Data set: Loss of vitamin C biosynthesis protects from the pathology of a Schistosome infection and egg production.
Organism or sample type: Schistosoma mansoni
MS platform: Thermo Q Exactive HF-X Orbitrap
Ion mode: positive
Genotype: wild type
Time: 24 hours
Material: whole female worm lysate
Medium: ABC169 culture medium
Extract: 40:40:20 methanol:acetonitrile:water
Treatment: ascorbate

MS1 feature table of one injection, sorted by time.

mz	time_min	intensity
262.201	13.52	1.9e5
228.195	13.52	1.2e5
310.200	13.52	1.1e5
158.154	13.52	6.4e4
222.054	13.52	6.1e4
241.154	13.52	3.9e4
104.070	13.54	2.6e6
88.076	13.54	2.3e6
110.071	13.54	2.2e6
226.179	13.54	2.4e5
120.102	13.54	1.9e5
414.320	13.54	1.3e5
212.089	13.54	1.2e5
200.128	13.54	9.0e4
148.096	13.54	8.9e4
212.152	13.54	7.9e4
139.050	13.54	7.5e4
207.017	13.54	7.4e4
154.044	13.54	7.3e4
81.070	13.54	6.8e4
140.107	13.54	6.6e4
239.138	13.54	5.9e4
206.077	13.54	5.8e4
149.071	13.54	5.0e4
190.049	13.54	4.9e4
169.097	13.54	4.8e4
137.070	13.54	4.4e4
377.933	13.54	3.9e4
214.099	13.56	7.1e4
121.065	13.58	8.2e4
340.949	13.58	7.8e4
93.045	13.58	6.4e4
74.061	13.58	6.2e4
216.011	13.58	5.9e4
148.039	13.58	5.7e4
314.146	13.58	5.2e4
80.948	13.58	5.0e4
95.043	13.58	3.8e4
346.331	13.60	2.2e5
101.071	13.60	9.3e4
194.084	13.60	8.6e4
284.221	13.60	7.8e4
193.001	13.60	7.3e4
235.080	13.60	6.1e4
572.826	13.60	5.0e4
209.153	13.60	4.8e4
199.107	13.60	4.4e4
119.083	13.60	4.3e4
275.207	13.60	4.3e4
391.910	13.62	8.8e4
76.076	13.62	6.7e4
239.148	13.62	6.6e4
164.091	13.62	6.0e4
157.073	13.62	6.0e4
216.122	13.62	6.0e4
210.997	13.62	5.7e4
263.027	13.62	5.4e4
190.107	13.62	5.2e4
297.081	13.62	4.7e4
128.107	13.62	3.9e4
158.081	13.64	7.8e4
155.081	13.64	6.8e4
123.080	13.64	5.0e4
83.049	13.64	4.6e4
245.071	13.67	6.7e4
420.318	13.67	5.0e4
128.953	13.69	3.1e5
169.133	13.69	2.0e5
204.995	13.69	8.0e4
212.164	13.69	7.3e4
393.946	13.69	5.0e4
230.247	13.69	4.3e4
88.076	13.71	2.2e6
96.922	13.71	4.0e4
94.045	13.71	4.0e4
212.098	13.73	1.4e5
118.079	13.73	5.1e4
212.100	13.77	1.4e5
298.993	13.77	6.1e4
186.039	13.77	4.6e4
230.139	13.79	1.1e5
262.887	13.79	7.9e4
365.206	13.79	6.7e4
518.316	13.79	5.3e4
137.045	13.79	4.9e4
117.066	13.79	4.7e4
375.902	13.79	4.0e4
109.076	13.81	2.1e5
212.089	13.81	9.2e4
428.035	13.81	6.1e4
391.283	13.81	5.1e4
137.071	13.81	5.1e4
257.932	13.83	2.9e5
197.016	13.83	9.1e4
198.097	13.83	6.2e4
265.007	13.83	6.1e4
496.302	13.83	4.7e4
170.096	13.85	5.9e4
141.065	13.85	5.6e4
244.190	13.85	4.8e4
252.143	13.87	8.0e4
257.149	13.87	7.5e4
88.076	13.89	2.5e6
227.060	13.89	5.7e5
152.047	13.89	2.2e5
124.087	13.89	2.1e5
246.206	13.89	1.6e5
383.216	13.89	1.3e5
178.122	13.89	9.2e4
333.168	13.89	9.1e4
156.113	13.89	8.9e4
256.983	13.89	7.8e4
87.092	13.89	7.5e4
93.045	13.89	6.8e4
262.977	13.89	6.3e4
222.054	13.89	5.5e4
153.064	13.89	5.1e4
92.070	13.89	4.5e4
547.402	13.89	4.2e4
240.995	13.89	4.2e4
123.080	13.89	4.0e4
127.123	13.91	1.0e5
122.106	13.91	6.0e4
161.092	13.91	4.0e4
106.086	13.94	4.8e5
225.398	13.94	9.7e4
193.133	13.94	8.1e4
156.080	13.94	7.8e4
156.041	13.94	5.5e4
81.033	13.94	5.1e4
223.997	13.94	4.9e4
126.102	13.96	1.4e5
104.992	13.96	1.1e5
224.063	13.96	5.1e4
157.073	13.96	4.9e4
213.094	13.96	4.6e4
167.048	13.98	6.8e4
236.149	13.98	6.6e4
173.092	13.98	4.0e4
124.087	14.00	1.7e5
149.070	14.00	5.5e4
404.175	14.00	5.1e4
344.227	14.02	5.5e4
322.077	14.02	5.2e4
118.090	14.02	5.2e4
75.100	14.04	6.5e4
170.128	14.06	1.5e5
211.107	14.06	7.0e4
454.813	14.06	6.3e4
545.996	14.06	5.2e4
137.046	14.06	4.9e4
155.154	14.06	4.9e4
143.039	14.08	1.4e5
335.944	14.08	1.0e5
297.081	14.08	5.7e4
210.997	14.08	5.5e4
100.039	14.08	5.4e4
185.050	14.10	1.3e5
212.037	14.10	6.6e4
104.070	14.12	2.4e6
74.096	14.12	1.6e6
114.091	14.12	5.4e5
144.982	14.12	2.5e5
144.023	14.12	2.2e5
113.071	14.12	2.1e5
78.956	14.12	1.6e5
405.198	14.12	1.1e5
198.123	14.12	8.5e4
590.424	14.12	8.2e4
245.071	14.12	6.9e4
166.051	14.12	6.6e4
109.101	14.12	6.5e4
157.097	14.12	6.1e4
98.071	14.12	4.8e4
160.097	14.12	4.4e4
136.021	14.14	1.5e5
299.977	14.14	1.3e5
189.073	14.14	9.9e4
339.970	14.14	9.4e4
167.081	14.14	8.4e4
145.008	14.14	8.2e4
421.172	14.14	8.1e4
313.175	14.14	8.0e4
258.021	14.14	7.0e4
190.049	14.14	4.0e4
162.034	14.16	5.5e5
212.098	14.16	2.0e5
194.154	14.16	1.0e5
145.008	14.16	9.4e4
311.944	14.16	8.6e4
214.099	14.16	7.5e4
76.076	14.16	5.6e4
418.892	14.16	4.7e4
367.910	14.18	8.5e4
536.859	14.18	7.3e4
136.075	14.18	6.0e4
187.037	14.20	2.2e5
203.060	14.20	1.9e5
183.061	14.20	1.1e5
118.111	14.20	9.4e4
